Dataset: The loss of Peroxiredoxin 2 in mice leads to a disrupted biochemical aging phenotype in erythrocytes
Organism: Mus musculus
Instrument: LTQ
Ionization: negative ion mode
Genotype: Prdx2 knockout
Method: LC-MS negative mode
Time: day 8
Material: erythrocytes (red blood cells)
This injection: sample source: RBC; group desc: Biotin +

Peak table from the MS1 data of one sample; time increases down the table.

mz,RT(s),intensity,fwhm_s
246.6,6,1.0e3,3
267.2,7,9.7e2,5
311.3,7,9.0e2,9
295.0,9,1.1e3,8
316.0,9,1.1e3,5
316.7,10,1.6e3,21
316.5,10,1.2e3,9
330.7,11,1.0e3,6
266.7,12,1.2e3,5
238.1,12,9.4e2,4
264.2,12,1.1e3,4
338.3,12,9.6e2,3
372.5,15,1.3e3,4
300.3,15,9.5e2,7
222.9,15,2.8e3,14
222.8,18,3.2e3,15
351.2,20,1.0e3,7
372.6,22,9.5e2,8
120.4,25,3.7e3,21
244.2,25,1.4e3,4
259.4,27,1.0e3,3
272.9,28,1.2e3,2
270.3,28,1.2e3,5
300.3,28,9.8e2,2
330.5,29,1.5e3,5
222.2,30,1.4e3,13
295.1,31,1.1e3,5
552.9,32,1.0e3,3
342.8,33,9.4e2,2
604.8,33,8.1e3,2
796.4,33,1.7e3,3
823.2,33,1.1e3,3
369.0,34,2.7e3,4
474.1,34,2.0e3,3
324.9,34,1.5e3,3
274.0,34,9.2e2,3
432.8,34,6.6e3,2
524.8,34,3.9e3,2
309.0,34,3.5e3,3
210.4,34,2.2e3,3
716.2,34,1.7e3,3
352.9,34,1.2e4,2
334.9,34,3.8e3,1
275.1,34,2.7e3,3
260.6,34,2.5e3,2
665.2,34,2.3e3,3
636.1,34,1.7e3,2
376.2,34,1.2e3,4
315.2,34,1.0e3,2
618.5,34,1.0e3,2
522.1,35,7.6e3,4
291.0,35,4.0e3,2
154.1,35,2.5e3,5
579.2,35,2.5e3,2
422.2,35,2.1e3,3
376.9,35,1.8e3,5
636.6,35,1.3e3,3
468.5,35,3.5e3,2
483.0,35,1.2e3,4
400.6,35,1.1e3,4
403.2,35,9.7e2,2
289.1,36,5.3e3,4
261.2,36,2.5e3,4
549.8,36,2.4e3,3
576.6,36,2.3e3,2
239.1,36,2.0e3,2
532.5,36,1.9e3,3
471.0,36,1.8e3,3
666.2,36,1.1e3,4
221.9,36,1.1e3,3
385.0,36,9.6e2,3
311.3,36,9.5e2,3
249.1,36,9.1e2,5
103.2,36,1.2e4,3
478.6,36,1.0e4,2
259.1,36,9.7e3,4
451.8,36,6.5e3,3
534.6,36,4.5e3,4
558.6,36,4.4e3,2
533.9,36,4.1e3,3
484.8,36,3.5e3,2
260.2,36,3.3e3,3
366.1,36,3.1e3,3
500.6,36,2.5e3,3
647.3,36,2.3e3,3
288.4,36,2.0e3,4
345.0,36,1.9e3,2
349.2,36,1.6e3,6
594.1,36,1.3e3,2
656.5,36,1.2e3,3
504.8,36,1.2e3,3
114.5,37,1.1e4,3
454.7,37,9.7e3,2
424.8,37,8.6e3,3
684.2,37,7.8e3,2
480.6,37,7.0e3,3
357.0,37,6.2e3,3
562.5,37,6.1e3,2
402.6,37,4.0e3,2
438.6,37,4.0e3,2
386.9,37,3.6e3,3
658.5,37,3.5e3,2
619.5,37,2.5e3,3
660.5,37,2.3e3,2
657.7,37,2.0e3,2
632.3,37,2.0e3,3
280.6,37,1.8e3,2
588.5,37,1.6e3,2
348.9,37,1.2e3,4
343.0,37,1.1e3,4
758.6,37,1.1e3,4
333.9,37,9.6e3,3
431.9,37,5.9e3,2
442.1,37,5.3e3,3
552.5,37,4.5e3,2
529.8,37,3.7e3,3
364.1,37,3.4e3,5
424.2,37,3.3e3,3
190.2,37,2.4e3,2
620.7,37,2.2e3,2
446.9,37,2.2e3,3
502.2,37,1.6e3,3
296.7,37,1.4e3,3
637.5,37,1.3e3,5
600.4,37,1.2e3,2
178.1,37,4.6e3,4
539.7,37,3.0e3,2
232.0,37,2.1e3,3
548.9,37,2.0e3,3
648.3,37,1.7e3,3
222.3,38,4.0e3,2
662.7,38,3.5e3,3
344.1,38,3.4e3,2
741.9,38,2.5e3,2
976.4,38,1.3e3,3
244.0,38,1.2e4,2
160.1,38,8.4e3,3
341.8,38,7.0e3,2
293.9,38,4.2e3,2
808.6,38,2.6e3,2
297.9,38,1.8e3,3
878.8,38,1.5e3,1
305.8,39,1.1e4,2
131.1,39,7.6e3,8
248.3,39,6.6e3,2
341.1,39,5.6e3,3
228.2,39,3.1e3,5
240.2,39,2.7e3,3
275.9,39,1.7e3,3
614.9,39,9.5e2,3
122.4,39,1.0e4,2
184.0,39,7.6e3,3
176.0,39,5.9e3,4
148.1,39,5.9e3,2
168.1,39,5.7e3,2
380.0,39,5.4e3,2
290.3,39,3.4e3,2
295.8,39,3.2e3,2
221.2,39,3.0e3,4
345.2,39,2.6e3,2
174.1,39,1.8e3,8
381.0,40,1.1e4,2
409.3,40,8.7e3,2
299.2,40,6.1e3,2
405.3,40,4.5e3,2
257.3,40,1.2e3,4
302.2,40,1.1e4,3
614.1,41,1.2e4,4
669.0,41,1.1e4,1
362.7,41,1.1e4,3
333.1,41,9.4e3,2
294.9,41,9.1e3,4
218.3,41,8.2e3,2
314.8,41,6.0e3,1
542.4,41,1.2e4,5
836.9,41,1.2e4,3
673.2,41,1.2e4,3
583.5,41,1.2e4,3
467.9,41,1.1e4,2
622.3,41,1.1e4,4
630.4,41,1.1e4,3
136.1,41,1.0e4,5
674.2,41,1.0e4,3
846.8,41,9.5e3,4
859.6,41,8.9e3,4
782.6,41,8.8e3,3
792.4,41,8.2e3,3
605.6,41,8.1e3,5
810.8,41,8.1e3,3
104.2,41,6.6e3,5
694.1,42,1.2e4,2
719.1,42,1.2e4,3
672.5,42,1.2e4,3
733.8,42,1.1e4,4
805.0,42,1.1e4,3
817.3,42,1.1e4,4
625.7,42,1.1e4,3
732.2,42,1.0e4,4
707.5,42,1.0e4,3
387.8,42,1.0e4,4
563.4,42,1.0e4,4
334.0,42,9.7e3,5
343.6,42,9.7e3,3
175.1,42,9.7e3,5
715.9,42,9.7e3,5
603.2,42,9.6e3,3
834.9,42,9.0e3,5
643.6,42,8.3e3,3
781.7,42,7.3e3,3
800.8,42,7.1e3,3
241.0,42,7.1e3,7
290.1,42,1.2e4,3
743.7,42,1.2e4,4
670.7,42,1.2e4,4
705.9,42,1.1e4,5
675.2,42,1.1e4,4
730.7,42,1.1e4,3
227.1,42,9.7e3,5
745.3,42,9.6e3,3
727.1,42,9.5e3,3
890.5,42,9.0e3,4
837.5,42,8.6e3,5
803.5,42,8.0e3,3
914.0,42,7.8e3,4
630.7,42,7.4e3,6
767.1,42,6.3e3,3
214.2,42,6.2e3,8
700.9,42,1.2e4,4
749.0,42,1.2e4,4
699.1,42,1.2e4,4
845.5,42,1.1e4,4
116.2,42,1.1e4,3
689.5,42,1.1e4,3
208.1,42,1.1e4,3
536.7,42,1.1e4,4
820.0,42,1.0e4,3
753.8,42,9.2e3,4
801.4,42,8.4e3,3
336.0,42,7.0e3,5
683.2,43,1.2e4,2
350.0,43,1.2e4,4
544.5,43,1.2e4,4
744.3,43,1.2e4,2
477.9,43,1.1e4,2
720.8,43,1.1e4,3
605.1,43,1.1e4,3
726.2,43,1.1e4,5
168.2,43,1.1e4,3
752.4,43,1.0e4,3
874.3,43,1.0e4,3
117.2,43,1.0e4,5
356.1,43,1.0e4,5
883.0,43,1.0e4,5
202.4,43,9.9e3,4
857.7,43,9.8e3,3
839.0,43,9.5e3,3
629.7,43,9.4e3,2
791.2,43,9.3e3,3
511.8,43,9.0e3,2
771.9,43,8.8e3,4
739.7,43,8.3e3,3
581.6,43,1.1e4,2
484.8,43,1.1e4,2
397.8,43,9.2e3,3
785.1,43,8.9e3,2
892.0,43,8.2e3,3
513.8,43,7.9e3,3
776.4,43,6.4e3,2
349.0,43,5.4e3,2
260.1,44,1.2e4,3
108.1,44,1.1e4,36
332.8,44,9.5e3,2
284.2,44,9.0e3,2
664.4,44,7.0e3,2
474.0,44,5.8e3,2
390.0,44,5.7e3,2
128.2,44,8.2e3,3
449.7,44,8.2e3,2
174.2,44,6.8e3,3
279.4,45,3.9e3,3
364.5,45,2.8e3,1
191.1,45,2.3e3,5
194.2,45,1.9e3,2
249.1,45,8.5e3,5
321.2,45,5.8e3,3
366.1,45,4.9e3,3
304.0,45,2.6e3,2
198.2,45,2.4e3,2
379.5,45,2.4e3,2
280.5,45,2.0e3,5
377.1,46,4.9e3,3
417.8,46,2.7e3,3
258.1,46,1.6e3,3
238.2,46,1.4e3,3
615.5,46,1.3e3,2
854.7,46,9.3e2,2
338.1,46,5.6e3,4
190.2,46,4.2e3,2
380.0,46,3.8e3,2
357.1,46,3.8e3,3
215.1,46,3.4e3,5
363.9,46,3.1e3,2
661.8,46,2.5e3,3
331.0,46,2.0e3,3
416.2,46,1.8e3,3
247.2,46,1.4e3,3
400.0,46,1.2e3,3
195.1,47,4.2e3,5
403.5,47,1.8e3,2
494.1,47,1.2e3,2
114.2,47,6.4e3,3
207.9,47,5.6e3,3
501.3,47,3.3e3,3
480.3,47,1.8e3,2
192.2,47,1.6e3,4
530.8,47,1.4e3,2
435.1,47,1.2e3,2
378.1,47,1.2e3,3
270.3,48,2.4e3,5
368.0,48,2.2e3,3
253.1,48,9.8e3,2
364.2,48,1.8e3,1
415.0,48,1.5e3,2
468.2,48,1.2e3,5
244.3,48,3.8e3,4
111.4,48,3.6e3,7
321.8,48,1.0e3,4
118.1,49,2.6e3,5
284.1,49,1.5e3,3
333.3,49,1.4e3,11
285.3,49,1.2e3,8
202.1,49,1.2e3,5
230.0,49,3.9e3,4
312.0,49,3.5e3,3
206.3,49,2.4e3,2
140.1,49,2.2e3,13
325.2,49,1.5e3,4
218.2,49,1.3e3,5
242.3,49,1.2e3,2
175.1,50,7.3e3,4
267.0,50,3.9e3,4
264.0,50,2.8e3,3
236.1,50,1.3e3,4
274.0,50,1.2e3,6
889.6,50,9.0e2,2
226.3,50,1.4e3,3
266.2,50,1.4e3,3
456.8,51,1.1e3,2
141.1,51,3.5e3,39
330.5,51,2.3e3,3
273.7,51,1.1e3,4
337.8,51,1.1e3,2
344.5,51,9.5e2,6
299.4,51,1.2e3,2
469.7,51,9.7e2,7
360.1,52,9.1e3,2
252.4,52,1.4e3,3
216.1,52,1.3e3,3
333.6,53,1.1e3,3
611.3,53,1.1e3,4
260.6,54,1.9e3,3
558.1,54,1.6e3,2
310.2,54,1.3e3,3
295.3,54,1.2e3,11
466.3,54,9.2e2,4
506.0,55,2.7e3,2
643.0,55,2.6e3,2
251.2,55,9.5e2,7
543.8,55,2.7e3,4
156.1,55,1.9e3,9
545.1,55,1.3e3,6
250.3,55,9.8e2,4
296.2,56,1.1e3,9
262.2,56,1.1e3,1
202.1,56,1.3e3,4
326.9,56,1.2e3,6
160.3,57,2.9e3,3
247.9,57,1.7e3,4
242.1,57,1.7e3,4
359.9,57,3.1e3,2
485.1,57,1.8e3,2
110.2,57,1.3e3,5
536.2,57,1.0e3,2
216.1,58,1.5e3,12
311.2,58,1.2e3,7
224.1,58,2.5e3,2
486.1,58,1.5e3,2
250.9,59,9.4e2,3
267.3,60,1.1e3,5
273.2,60,1.0e3,4
188.2,61,2.1e3,4
328.1,61,1.0e3,7
144.3,61,4.3e3,13
320.6,61,1.3e3,2
245.0,62,5.3e3,4
246.0,62,1.7e3,6
466.2,62,9.2e2,3
265.1,62,1.3e3,11
200.2,63,3.1e3,6
328.8,63,1.6e3,5
